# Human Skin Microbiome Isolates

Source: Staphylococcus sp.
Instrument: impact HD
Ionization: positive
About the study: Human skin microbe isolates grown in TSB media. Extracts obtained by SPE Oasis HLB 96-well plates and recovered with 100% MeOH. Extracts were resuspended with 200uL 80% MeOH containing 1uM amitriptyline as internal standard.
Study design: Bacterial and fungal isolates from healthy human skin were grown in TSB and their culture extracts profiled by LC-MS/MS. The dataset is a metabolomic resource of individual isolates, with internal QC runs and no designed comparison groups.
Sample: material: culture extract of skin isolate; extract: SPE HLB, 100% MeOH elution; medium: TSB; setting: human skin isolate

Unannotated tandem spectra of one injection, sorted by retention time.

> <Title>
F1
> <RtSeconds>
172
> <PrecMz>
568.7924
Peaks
- 70.036/257
- 84.054/304
- 116.047/619
- 120.058/177
- 129.079/910
- 136.054/598
- 155.061/159
- 171.057/226
- 189.070/163
- 217.117/168
- 226.140/999
- 227.143/202
- 240.121/221
- 245.113/171
- 279.122/455
- 389.182/229
- 389.210/235
- 504.279/153

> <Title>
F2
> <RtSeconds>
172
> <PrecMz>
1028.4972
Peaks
- 155.061/88
- 171.057/86
- 183.131/125
- 189.070/98
- 212.087/389
- 229.139/94
- 309.146/97
- 394.240/116
- 414.194/110
- 422.234/223
- 502.248/999
- 503.250/225
- 624.297/101
- 713.348/863
- 714.349/312
- 737.386/215
- 794.404/85
- 1028.495/635

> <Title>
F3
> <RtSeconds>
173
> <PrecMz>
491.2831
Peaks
- 70.036/194
- 116.047/43
- 120.057/39
- 129.080/47
- 136.054/522
- 137.057/55
- 147.056/22
- 183.131/39
- 226.140/22
- 227.088/30
- 229.140/999
- 230.143/166
- 235.130/153
- 236.133/30
- 244.116/38

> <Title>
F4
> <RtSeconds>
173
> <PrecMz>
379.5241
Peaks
- 70.036/176
- 84.054/312
- 116.047/197
- 120.057/999
- 121.061/92
- 129.080/817
- 136.054/259
- 181.115/238
- 215.106/80
- 217.118/63
- 226.140/370
- 240.120/228
- 258.132/99
- 279.122/195
- 301.176/191
- 320.151/127
- 355.189/99
- 371.168/127

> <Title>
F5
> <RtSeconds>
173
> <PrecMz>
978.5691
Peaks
- 129.079/45
- 171.057/44
- 189.068/40
- 244.116/445
- 245.117/56
- 426.230/88
- 440.245/233
- 441.248/55
- 511.319/60
- 523.287/55
- 539.317/162
- 540.322/48
- 553.333/44
- 622.357/49
- 707.446/59
- 735.444/293
- 736.447/129
- 978.568/999

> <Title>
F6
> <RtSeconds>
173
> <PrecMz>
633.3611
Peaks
- 70.036/420
- 86.033/274
- 86.069/559
- 120.058/365
- 127.064/347
- 129.080/578
- 143.096/265
- 155.062/484
- 171.057/547
- 183.132/973
- 189.070/687
- 211.129/999
- 292.117/596
- 293.102/563
- 310.129/322
- 339.194/393
- 520.275/347
- 633.362/474

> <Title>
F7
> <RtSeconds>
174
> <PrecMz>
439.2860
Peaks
- 70.036/166
- 86.069/91
- 98.034/89
- 120.057/20
- 126.032/92
- 129.080/34
- 167.099/21
- 169.115/31
- 183.131/214
- 184.135/30
- 195.096/41
- 211.128/142
- 212.132/22
- 229.140/999
- 230.143/159
- 326.198/628
- 327.201/140

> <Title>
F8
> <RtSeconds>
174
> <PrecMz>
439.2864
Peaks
- 70.036/221
- 86.069/107
- 98.034/86
- 126.032/92
- 129.080/42
- 167.099/25
- 169.114/45
- 183.131/209
- 184.135/27
- 195.095/48
- 197.111/24
- 211.128/124
- 212.131/21
- 229.140/999
- 230.143/150
- 263.125/28
- 326.198/629
- 327.201/134

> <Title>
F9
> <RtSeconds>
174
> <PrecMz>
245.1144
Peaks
- 70.036/145
- 91.028/22
- 98.034/218
- 103.029/95
- 112.002/28
- 120.057/828
- 121.061/49
- 125.048/27
- 126.056/36
- 131.027/25
- 137.050/40
- 153.045/124
- 154.053/999
- 155.056/54
- 172.093/154
- 217.118/63
- 245.114/90

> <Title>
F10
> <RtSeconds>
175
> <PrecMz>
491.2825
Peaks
- 70.036/253
- 84.053/102
- 86.069/76
- 116.047/215
- 120.057/314
- 129.080/248
- 136.054/396
- 155.062/61
- 169.115/122
- 197.111/61
- 217.118/118
- 226.140/130
- 227.088/103
- 229.140/588
- 230.143/93
- 235.129/101
- 245.114/999
- 246.118/145

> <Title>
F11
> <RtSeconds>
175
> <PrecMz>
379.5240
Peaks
- 70.036/184
- 84.053/328
- 110.046/82
- 116.047/160
- 120.057/999
- 121.060/130
- 129.079/743
- 136.053/256
- 181.116/193
- 215.105/94
- 226.139/308
- 240.120/208
- 258.132/92
- 279.122/191
- 301.177/128
- 320.151/128
- 355.190/90
- 371.167/100

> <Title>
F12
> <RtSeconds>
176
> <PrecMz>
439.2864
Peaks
- 70.036/286
- 84.054/44
- 86.069/107
- 98.035/84
- 120.057/38
- 126.032/95
- 129.080/110
- 169.114/98
- 183.131/220
- 195.096/51
- 197.112/65
- 211.128/115
- 229.140/999
- 230.143/154
- 263.126/61
- 326.165/47
- 326.198/578
- 327.200/145

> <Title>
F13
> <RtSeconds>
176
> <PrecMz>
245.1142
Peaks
- 70.036/151
- 91.028/26
- 98.034/223
- 103.029/104
- 105.046/25
- 112.003/35
- 120.057/867
- 121.060/67
- 125.048/26
- 126.056/24
- 131.026/28
- 137.050/22
- 153.045/146
- 154.053/999
- 155.057/69
- 172.093/153
- 217.118/80
- 245.114/70

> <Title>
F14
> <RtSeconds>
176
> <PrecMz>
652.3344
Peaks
- 70.036/89
- 86.070/26
- 136.054/194
- 183.131/242
- 211.128/340
- 212.131/48
- 233.114/126
- 261.110/98
- 279.122/999
- 280.125/182
- 356.187/32
- 374.200/130
- 375.203/32
- 442.193/119
- 443.196/37
- 471.255/30
- 539.247/37
- 652.334/163

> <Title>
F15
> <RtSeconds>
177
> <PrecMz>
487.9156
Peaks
- 70.036/253
- 84.054/255
- 102.030/98
- 116.047/999
- 120.057/189
- 129.080/477
- 136.054/242
- 169.114/352
- 197.111/153
- 217.118/188
- 226.140/392
- 227.088/428
- 240.120/152
- 245.114/175
- 326.161/103
- 371.167/118
- 389.178/200
- 389.210/114

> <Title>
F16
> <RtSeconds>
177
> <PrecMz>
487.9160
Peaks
- 70.036/367
- 84.054/389
- 116.047/999
- 120.057/210
- 129.080/561
- 136.054/322
- 169.115/381
- 181.116/124
- 197.111/163
- 217.117/206
- 226.140/443
- 227.087/475
- 240.120/181
- 245.114/185
- 263.126/151
- 326.161/149
- 389.180/242
- 389.209/175

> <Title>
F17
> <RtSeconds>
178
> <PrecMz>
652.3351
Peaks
- 70.036/115
- 86.069/43
- 129.079/37
- 136.054/206
- 171.057/46
- 183.131/226
- 184.135/37
- 211.128/342
- 212.131/47
- 233.114/131
- 261.110/91
- 279.122/999
- 280.125/168
- 356.188/34
- 374.199/107
- 442.192/109
- 539.248/39
- 652.335/132

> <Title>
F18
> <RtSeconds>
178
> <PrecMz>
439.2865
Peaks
- 70.036/288
- 86.069/190
- 98.035/95
- 116.047/54
- 120.057/88
- 126.032/94
- 129.080/162
- 136.054/80
- 169.114/60
- 183.131/604
- 184.135/63
- 211.128/318
- 226.140/101
- 229.140/999
- 230.142/140
- 272.124/90
- 326.198/604
- 327.201/127

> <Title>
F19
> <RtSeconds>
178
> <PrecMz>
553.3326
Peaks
- 70.036/90
- 86.070/67
- 110.047/48
- 120.057/59
- 126.032/45
- 129.080/62
- 136.054/44
- 155.098/55
- 171.057/42
- 183.095/44
- 183.131/42
- 195.096/58
- 200.123/282
- 228.119/85
- 229.140/986
- 230.143/136
- 326.198/999
- 327.201/258

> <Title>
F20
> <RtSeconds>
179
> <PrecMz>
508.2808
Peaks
- 70.036/265
- 120.057/280
- 129.079/159
- 136.054/837
- 147.092/197
- 155.061/431
- 183.132/410
- 217.118/746
- 226.140/187
- 233.114/367
- 244.152/999
- 245.114/300
- 252.121/281
- 261.111/337
- 337.214/840
- 338.218/185
- 365.211/514
- 366.214/157

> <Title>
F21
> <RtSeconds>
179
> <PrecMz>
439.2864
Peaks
- 70.036/206
- 86.069/121
- 98.034/43
- 116.047/152
- 120.058/42
- 126.032/52
- 129.080/40
- 136.054/41
- 183.131/999
- 184.134/131
- 211.128/794
- 212.131/118
- 229.140/475
- 230.143/72
- 324.218/82
- 326.198/209
- 327.202/36
- 439.285/35

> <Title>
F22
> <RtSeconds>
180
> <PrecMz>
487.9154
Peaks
- 70.036/322
- 84.017/143
- 84.053/368
- 116.047/999
- 120.058/243
- 129.080/635
- 136.054/330
- 169.115/360
- 197.112/214
- 217.118/195
- 226.140/443
- 227.088/443
- 240.120/212
- 245.113/186
- 263.125/145
- 371.165/125
- 389.179/183
- 389.210/140

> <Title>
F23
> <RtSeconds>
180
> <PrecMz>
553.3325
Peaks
- 70.036/170
- 86.070/85
- 110.047/68
- 120.058/75
- 127.064/55
- 129.080/118
- 136.054/89
- 155.098/67
- 171.058/63
- 183.131/77
- 200.122/300
- 211.128/57
- 228.119/69
- 229.140/970
- 230.143/148
- 247.098/60
- 326.198/999
- 327.201/242

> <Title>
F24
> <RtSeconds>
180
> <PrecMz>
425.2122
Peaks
- 70.036/323
- 84.054/272
- 86.069/147
- 110.047/801
- 116.047/395
- 120.058/279
- 129.080/999
- 130.979/263
- 136.054/417
- 148.991/192
- 217.119/172
- 226.141/796
- 266.147/214
- 274.142/301
- 279.121/265
- 320.151/187
- 377.184/202
- 389.211/527

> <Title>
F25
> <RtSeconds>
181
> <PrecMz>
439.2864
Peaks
- 70.036/190
- 86.069/128
- 98.035/43
- 116.047/178
- 126.032/48
- 183.131/999
- 184.135/145
- 211.128/785
- 212.131/113
- 229.140/300
- 230.143/45
- 324.218/83
- 326.198/117
- 327.201/25
- 439.286/35

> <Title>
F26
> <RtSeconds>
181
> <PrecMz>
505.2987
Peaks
- 70.036/399
- 120.057/270
- 129.080/177
- 136.054/999
- 147.092/171
- 155.061/580
- 183.131/480
- 217.118/496
- 226.140/172
- 229.140/865
- 233.114/190
- 240.157/158
- 244.152/622
- 245.115/161
- 252.121/251
- 261.110/137
- 337.214/529
- 365.211/260

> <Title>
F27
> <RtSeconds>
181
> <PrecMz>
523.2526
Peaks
- 70.036/316
- 116.047/333
- 120.057/581
- 129.080/114
- 136.054/938
- 155.061/129
- 215.123/164
- 217.118/999
- 218.121/137
- 233.114/775
- 234.117/125
- 245.114/519
- 261.110/684
- 262.112/127
- 263.126/433
- 360.183/130
- 408.184/179
- 523.252/110

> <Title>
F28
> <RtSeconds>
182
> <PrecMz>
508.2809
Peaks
- 70.036/311
- 120.057/244
- 129.080/155
- 136.054/859
- 147.092/138
- 155.062/345
- 183.131/319
- 217.118/514
- 226.140/164
- 229.140/999
- 230.143/180
- 233.114/245
- 244.151/645
- 245.115/181
- 252.121/187
- 261.111/219
- 337.214/508
- 365.210/321

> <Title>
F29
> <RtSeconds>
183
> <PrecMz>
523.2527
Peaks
- 70.036/327
- 110.047/157
- 116.047/270
- 120.057/581
- 127.064/120
- 129.080/155
- 136.054/999
- 155.061/175
- 183.131/131
- 217.118/934
- 218.121/162
- 233.114/663
- 245.114/409
- 261.110/590
- 262.113/137
- 263.126/335
- 360.183/118
- 408.184/118

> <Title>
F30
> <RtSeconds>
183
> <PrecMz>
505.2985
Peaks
- 70.036/456
- 120.057/373
- 127.064/213
- 129.080/475
- 136.054/999
- 147.092/185
- 155.062/730
- 183.131/478
- 217.118/533
- 226.140/353
- 229.140/752
- 233.113/189
- 240.156/176
- 244.152/555
- 245.116/156
- 252.121/259
- 337.215/521
- 365.210/297

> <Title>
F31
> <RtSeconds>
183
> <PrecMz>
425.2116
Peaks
- 70.036/352
- 84.053/230
- 110.047/879
- 116.047/553
- 120.056/275
- 129.080/999
- 130.980/455
- 136.054/382
- 148.992/330
- 226.139/865
- 227.144/190
- 240.115/154
- 266.148/227
- 274.140/188
- 279.123/273
- 320.153/285
- 377.184/202
- 389.211/439

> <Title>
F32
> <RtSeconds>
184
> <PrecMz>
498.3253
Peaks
- 70.036/93
- 86.069/70
- 120.057/37
- 127.064/538
- 128.067/35
- 129.080/36
- 136.054/41
- 155.061/999
- 156.064/118
- 183.132/80
- 185.147/38
- 211.129/40
- 231.156/42
- 240.156/189
- 268.153/257
- 269.155/47
- 339.230/69
- 367.225/37

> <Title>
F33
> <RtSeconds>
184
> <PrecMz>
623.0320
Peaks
- 269.925/44
- 289.932/67
- 290.916/43
- 331.944/125
- 351.953/86
- 353.948/43
- 393.964/219
- 413.971/136
- 415.967/129
- 455.983/197
- 457.979/65
- 475.990/233
- 477.985/363
- 478.985/46
- 540.004/999
- 541.006/99
- 558.015/310
- 623.032/870

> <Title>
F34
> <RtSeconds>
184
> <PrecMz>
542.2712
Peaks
- 70.036/283
- 84.054/132
- 120.057/164
- 127.063/91
- 129.080/228
- 136.054/196
- 155.062/168
- 166.067/97
- 169.115/341
- 197.111/207
- 217.117/131
- 226.140/217
- 245.115/88
- 263.126/999
- 264.130/181
- 326.161/111
- 341.173/108
- 405.175/106

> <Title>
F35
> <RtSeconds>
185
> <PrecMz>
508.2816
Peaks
- 70.036/452
- 86.070/333
- 120.058/500
- 127.063/587
- 129.079/468
- 136.054/824
- 155.061/999
- 159.071/295
- 183.131/471
- 217.118/545
- 229.140/506
- 233.114/339
- 244.151/669
- 245.115/268
- 252.120/282
- 261.110/276
- 337.216/512
- 365.211/355

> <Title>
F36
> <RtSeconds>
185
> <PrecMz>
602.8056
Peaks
- 70.036/331
- 104.028/319
- 116.047/816
- 120.058/472
- 129.080/390
- 136.054/718
- 155.061/289
- 159.093/282
- 169.115/256
- 183.131/225
- 201.089/250
- 217.118/526
- 226.140/510
- 227.088/999
- 245.114/292
- 326.163/242
- 337.215/222
- 376.161/319

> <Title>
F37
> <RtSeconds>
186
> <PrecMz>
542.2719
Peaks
- 70.036/268
- 84.054/158
- 120.057/175
- 127.064/102
- 129.079/225
- 136.054/208
- 155.062/144
- 166.067/98
- 169.114/378
- 181.079/98
- 197.112/168
- 217.118/129
- 226.140/192
- 263.126/999
- 264.130/201
- 326.162/98
- 341.174/97
- 405.172/121

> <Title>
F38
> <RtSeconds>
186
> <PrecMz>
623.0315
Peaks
- 269.924/46
- 289.932/78
- 290.916/45
- 291.928/49
- 331.945/122
- 351.952/87
- 353.947/46
- 393.964/226
- 413.971/150
- 415.966/144
- 455.983/203
- 457.980/54
- 475.990/211
- 477.986/382
- 540.004/999
- 541.006/95
- 558.015/321
- 623.032/880

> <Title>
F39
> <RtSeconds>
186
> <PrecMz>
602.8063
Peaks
- 70.036/281
- 86.069/206
- 116.047/233
- 120.057/314
- 129.079/197
- 136.054/533
- 155.061/201
- 159.092/194
- 183.132/445
- 211.128/598
- 217.118/302
- 226.140/209
- 227.088/290
- 242.135/215
- 263.125/170
- 279.122/999
- 280.124/172
- 342.175/242

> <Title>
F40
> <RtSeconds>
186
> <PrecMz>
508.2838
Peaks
- 70.036/694
- 86.070/487
- 110.047/294
- 120.057/559
- 127.063/454
- 129.080/589
- 136.054/999
- 155.061/993
- 171.057/269
- 183.132/608
- 211.128/380
- 217.118/432
- 229.140/996
- 233.114/618
- 244.152/362
- 261.110/453
- 337.215/309
- 392.212/424

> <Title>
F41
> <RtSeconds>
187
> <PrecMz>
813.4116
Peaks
- 86.069/156
- 171.057/182
- 189.069/186
- 199.091/186
- 211.129/250
- 263.126/507
- 268.153/173
- 294.169/155
- 312.182/859
- 313.183/182
- 330.193/908
- 383.222/213
- 431.245/444
- 482.293/605
- 641.387/999
- 642.389/365
- 811.494/578
- 813.413/352

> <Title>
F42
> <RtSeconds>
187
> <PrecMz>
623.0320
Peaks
- 217.118/49
- 269.925/49
- 289.933/79
- 290.917/53
- 331.945/133
- 351.952/92
- 393.964/254
- 395.960/51
- 413.971/159
- 415.967/124
- 455.983/221
- 457.980/72
- 475.990/247
- 477.986/398
- 540.004/999
- 541.007/104
- 558.015/348
- 623.031/850

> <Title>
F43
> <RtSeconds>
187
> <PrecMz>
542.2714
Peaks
- 70.036/293
- 84.053/194
- 86.069/134
- 120.057/291
- 129.080/297
- 136.053/263
- 155.061/152
- 166.067/119
- 169.078/119
- 169.115/370
- 181.079/116
- 183.131/127
- 197.112/210
- 217.119/179
- 226.140/239
- 263.126/999
- 264.130/174
- 326.161/133

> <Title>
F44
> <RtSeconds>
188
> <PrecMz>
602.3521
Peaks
- 70.036/249
- 86.070/167
- 120.057/157
- 127.064/114
- 129.080/155
- 136.054/321
- 155.061/165
- 171.057/101
- 181.079/132
- 183.131/454
- 211.128/542
- 217.118/79
- 226.103/103
- 263.127/123
- 279.122/999
- 280.125/154
- 324.218/114
- 602.350/97

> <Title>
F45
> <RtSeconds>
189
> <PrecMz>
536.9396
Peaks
- 70.036/201
- 84.053/141
- 120.058/139
- 129.080/243
- 136.054/160
- 166.067/95
- 169.114/251
- 181.079/73
- 197.111/123
- 217.118/134
- 226.140/243
- 240.120/113
- 245.115/115
- 263.126/999
- 264.129/165
- 326.161/114
- 371.167/80
- 389.179/156

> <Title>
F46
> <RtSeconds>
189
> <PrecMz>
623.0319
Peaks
- 136.054/49
- 217.118/93
- 245.115/59
- 263.126/90
- 289.932/73
- 331.944/122
- 351.952/88
- 393.964/223
- 413.971/145
- 415.967/139
- 455.983/202
- 457.979/63
- 475.990/221
- 477.986/386
- 540.004/999
- 541.007/97
- 558.015/324
- 623.032/937

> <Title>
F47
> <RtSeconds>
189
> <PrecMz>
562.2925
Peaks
- 70.036/119
- 120.057/192
- 129.080/87
- 166.067/110
- 169.114/65
- 181.079/56
- 197.111/61
- 209.075/58
- 217.118/97
- 226.140/161
- 245.114/67
- 263.126/999
- 264.129/176
- 326.161/105
- 373.215/89
- 389.211/60
- 536.284/177
- 537.289/63

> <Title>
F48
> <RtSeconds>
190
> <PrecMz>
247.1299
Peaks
- 70.037/58
- 72.052/49
- 91.026/47
- 98.949/50
- 103.029/199
- 113.011/262
- 117.046/56
- 119.047/45
- 120.057/999
- 121.061/50
- 124.063/42
- 130.046/55
- 130.980/75
- 142.054/44
- 154.054/82
- 156.069/60
- 157.079/59
- 174.109/536

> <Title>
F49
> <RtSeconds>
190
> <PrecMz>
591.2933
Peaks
- 70.036/212
- 115.063/112
- 120.057/178
- 129.080/213
- 136.053/187
- 166.067/97
- 169.114/196
- 181.079/139
- 183.131/106
- 197.111/116
- 209.076/160
- 226.103/168
- 226.140/227
- 263.127/999
- 264.129/179
- 326.162/106
- 434.199/97
- 544.278/109

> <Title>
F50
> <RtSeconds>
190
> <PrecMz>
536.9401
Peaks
- 70.036/246
- 84.053/179
- 120.057/150
- 129.080/278
- 136.054/147
- 166.067/108
- 169.114/284
- 181.079/74
- 197.112/149
- 217.118/145
- 226.140/235
- 240.120/123
- 245.115/112
- 263.126/999
- 264.129/194
- 326.161/125
- 371.167/81
- 389.179/170

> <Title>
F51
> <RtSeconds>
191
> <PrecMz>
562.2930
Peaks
- 70.036/148
- 120.057/205
- 129.080/96
- 166.067/125
- 169.115/64
- 181.079/68
- 197.112/58
- 209.076/75
- 217.118/101
- 226.140/174
- 245.114/60
- 263.126/999
- 264.129/195
- 326.161/113
- 373.215/105
- 389.212/70
- 536.284/181
- 537.288/72

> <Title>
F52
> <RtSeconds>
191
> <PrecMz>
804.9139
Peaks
- 70.036/85
- 84.053/74
- 120.057/70
- 129.080/110
- 166.067/133
- 209.077/60
- 226.140/96
- 240.120/81
- 263.126/999
- 264.130/173
- 326.161/75
- 374.165/52
- 389.179/162
- 392.174/66
- 588.304/61
- 633.311/84
- 673.848/61
- 804.913/575

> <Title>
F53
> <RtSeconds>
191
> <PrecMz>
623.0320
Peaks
- 269.925/44
- 287.936/50
- 289.932/80
- 290.916/52
- 331.945/122
- 351.952/97
- 353.947/53
- 393.964/250
- 413.972/155
- 415.966/137
- 455.983/218
- 457.979/57
- 475.990/231
- 477.985/391
- 540.004/999
- 541.007/96
- 558.015/331
- 623.031/884

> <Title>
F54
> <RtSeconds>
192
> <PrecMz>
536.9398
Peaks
- 70.036/273
- 84.053/190
- 120.057/146
- 129.080/291
- 136.054/162
- 169.114/290
- 183.131/135
- 197.111/153
- 211.128/240
- 215.123/230
- 217.118/146
- 226.140/270
- 229.140/240
- 240.121/125
- 263.126/999
- 264.129/188
- 326.161/114
- 389.179/165

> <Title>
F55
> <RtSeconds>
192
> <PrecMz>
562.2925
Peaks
- 70.036/169
- 120.057/238
- 129.080/133
- 136.054/70
- 166.067/101
- 169.115/91
- 181.079/65
- 197.112/68
- 209.076/97
- 217.118/99
- 226.141/178
- 245.114/63
- 263.126/999
- 264.130/192
- 326.161/110
- 373.216/86
- 389.211/74
- 536.284/168

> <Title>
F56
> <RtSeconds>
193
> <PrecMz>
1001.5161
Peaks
- 70.036/105
- 86.069/99
- 120.057/178
- 155.062/168
- 171.058/203
- 189.069/177
- 226.103/93
- 227.090/119
- 230.098/157
- 244.115/92
- 263.125/102
- 337.216/185
- 341.173/156
- 365.211/261
- 594.324/326
- 595.325/135
- 772.408/171
- 1001.516/999

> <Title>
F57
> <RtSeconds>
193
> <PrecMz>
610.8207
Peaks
- 70.036/321
- 86.069/158
- 110.046/132
- 120.057/376
- 129.080/331
- 136.054/230
- 155.062/134
- 166.067/146
- 169.115/197
- 209.075/128
- 217.118/583
- 226.140/413
- 245.116/275
- 261.111/146
- 263.126/999
- 264.129/196
- 326.162/122
- 547.762/151

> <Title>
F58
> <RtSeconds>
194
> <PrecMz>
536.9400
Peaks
- 70.036/281
- 84.054/174
- 120.057/156
- 129.080/277
- 136.054/163
- 169.115/292
- 197.111/149
- 211.128/156
- 215.123/179
- 217.118/138
- 226.140/229
- 229.140/151
- 240.121/110
- 245.115/114
- 263.126/999
- 264.130/162
- 326.161/114
- 389.179/170

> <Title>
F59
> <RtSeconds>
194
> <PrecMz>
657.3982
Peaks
- 70.036/28
- 126.032/31
- 169.115/34
- 171.130/89
- 195.096/37
- 197.112/54
- 199.127/149
- 200.131/20
- 263.127/518
- 264.129/93
- 296.185/25
- 298.201/22
- 360.184/999
- 361.187/252
- 362.189/30
- 459.256/38

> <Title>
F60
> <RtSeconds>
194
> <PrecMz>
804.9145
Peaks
- 70.036/182
- 86.070/116
- 120.058/172
- 129.080/204
- 136.054/114
- 155.061/122
- 166.067/132
- 171.058/138
- 189.069/100
- 226.139/99
- 240.119/93
- 244.116/100
- 263.126/999
- 264.129/164
- 351.195/137
- 389.177/145
- 802.945/99
- 804.912/520

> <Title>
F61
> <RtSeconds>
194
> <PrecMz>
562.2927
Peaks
- 70.036/250
- 84.054/88
- 86.069/96
- 110.047/95
- 120.057/303
- 129.080/195
- 136.054/233
- 166.066/111
- 169.115/140
- 171.059/89
- 197.110/112
- 217.117/188
- 226.140/224
- 244.116/86
- 245.114/113
- 263.126/999
- 264.129/147
- 536.279/89

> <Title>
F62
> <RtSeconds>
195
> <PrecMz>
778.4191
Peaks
- 70.036/362
- 86.069/558
- 120.058/529
- 129.080/332
- 136.054/784
- 155.062/296
- 171.057/465
- 181.079/454
- 189.070/405
- 197.113/382
- 199.092/338
- 227.089/338
- 244.115/331
- 263.127/381
- 292.119/999
- 293.121/309
- 421.165/719
- 778.415/365

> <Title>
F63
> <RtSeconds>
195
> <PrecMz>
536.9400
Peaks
- 70.036/271
- 84.054/175
- 120.058/201
- 129.080/308
- 136.054/186
- 166.067/103
- 169.115/266
- 197.112/187
- 217.119/149
- 226.141/253
- 229.139/70
- 240.121/112
- 245.115/117
- 263.127/999
- 264.129/173
- 326.162/115
- 371.166/96
- 389.179/154

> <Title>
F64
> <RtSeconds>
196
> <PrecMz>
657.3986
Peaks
- 70.036/41
- 120.057/33
- 126.032/35
- 129.080/36
- 136.054/28
- 169.114/43
- 171.059/33
- 171.131/96
- 173.111/28
- 195.095/38
- 197.111/67
- 199.128/150
- 263.126/536
- 264.130/99
- 298.201/28
- 360.184/999
- 361.187/250
- 459.256/38

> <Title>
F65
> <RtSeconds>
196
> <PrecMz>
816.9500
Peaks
- 70.036/72
- 120.057/87
- 171.057/71
- 175.101/77
- 183.132/147
- 189.070/70
- 266.101/229
- 351.195/953
- 352.197/212
- 379.191/641
- 380.192/123
- 450.266/243
- 451.269/83
- 478.263/537
- 479.266/202
- 530.338/134
- 591.350/93
- 816.950/999

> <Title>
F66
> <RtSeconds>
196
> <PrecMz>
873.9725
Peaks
- 70.036/123
- 120.059/164
- 171.057/137
- 183.132/126
- 189.069/123
- 227.088/157
- 244.116/109
- 263.126/177
- 266.101/158
- 351.194/750
- 352.199/184
- 379.191/482
- 380.195/123
- 450.267/177
- 478.261/518
- 479.266/182
- 591.350/120
- 873.971/999

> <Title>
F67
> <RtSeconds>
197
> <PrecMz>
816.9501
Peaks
- 70.036/221
- 86.069/166
- 120.058/233
- 155.061/182
- 171.058/255
- 183.131/208
- 230.099/159
- 263.126/257
- 266.101/251
- 351.194/999
- 352.197/243
- 360.185/186
- 379.191/670
- 380.191/190
- 450.266/327
- 478.263/584
- 479.264/217
- 816.950/858

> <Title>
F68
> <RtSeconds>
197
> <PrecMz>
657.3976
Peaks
- 70.036/96
- 116.047/134
- 120.057/76
- 129.080/84
- 136.053/86
- 155.061/50
- 169.114/65
- 171.057/58
- 171.130/97
- 197.111/88
- 199.127/161
- 217.119/96
- 226.140/128
- 227.088/134
- 263.126/587
- 264.130/100
- 360.184/999
- 361.186/235

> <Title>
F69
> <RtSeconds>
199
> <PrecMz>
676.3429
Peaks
- 70.036/111
- 104.028/66
- 120.057/115
- 166.067/120
- 181.079/72
- 189.070/52
- 201.089/71
- 209.077/70
- 217.118/112
- 226.140/162
- 229.087/64
- 245.115/71
- 263.126/999
- 264.130/187
- 326.162/70
- 376.162/147
- 389.211/56
- 676.341/87

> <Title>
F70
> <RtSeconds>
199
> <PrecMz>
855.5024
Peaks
- 169.115/35
- 197.111/68
- 199.091/43
- 263.126/185
- 296.186/68
- 298.165/180
- 360.184/999
- 361.187/222
- 369.242/57
- 395.258/42
- 397.238/344
- 398.241/83
- 459.255/59
- 468.314/70
- 478.298/60
- 496.309/351
- 497.312/99
- 855.501/148

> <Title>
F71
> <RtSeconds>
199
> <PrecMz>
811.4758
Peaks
- 120.058/41
- 155.061/93
- 169.114/65
- 197.112/56
- 226.141/63
- 254.137/157
- 263.126/272
- 325.214/153
- 353.210/223
- 354.213/44
- 360.184/999
- 361.186/237
- 407.259/39
- 424.285/136
- 425.289/39
- 452.282/203
- 453.285/58
- 811.474/64

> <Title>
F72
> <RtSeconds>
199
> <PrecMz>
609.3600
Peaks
- 70.036/344
- 84.053/123
- 110.047/145
- 120.057/216
- 129.079/225
- 136.053/257
- 155.062/127
- 171.057/152
- 183.131/566
- 217.118/147
- 226.140/136
- 229.140/198
- 263.126/182
- 266.101/561
- 302.139/139
- 351.194/999
- 352.197/312
- 379.189/263

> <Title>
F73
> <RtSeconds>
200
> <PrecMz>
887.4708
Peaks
- 120.058/75
- 155.061/75
- 183.131/85
- 211.128/70
- 233.114/77
- 252.121/77
- 261.110/88
- 337.214/321
- 338.217/68
- 365.211/496
- 366.214/99
- 480.278/553
- 481.281/136
- 627.350/106
- 744.409/62
- 772.406/134
- 773.407/69
- 887.470/999

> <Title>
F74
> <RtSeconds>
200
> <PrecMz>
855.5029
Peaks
- 169.115/41
- 197.112/81
- 199.091/56
- 263.127/235
- 296.186/86
- 298.166/218
- 360.184/999
- 361.187/221
- 369.243/67
- 395.258/51
- 397.238/371
- 398.241/79
- 459.256/48
- 468.314/67
- 478.299/55
- 496.310/330
- 497.312/90
- 855.502/134
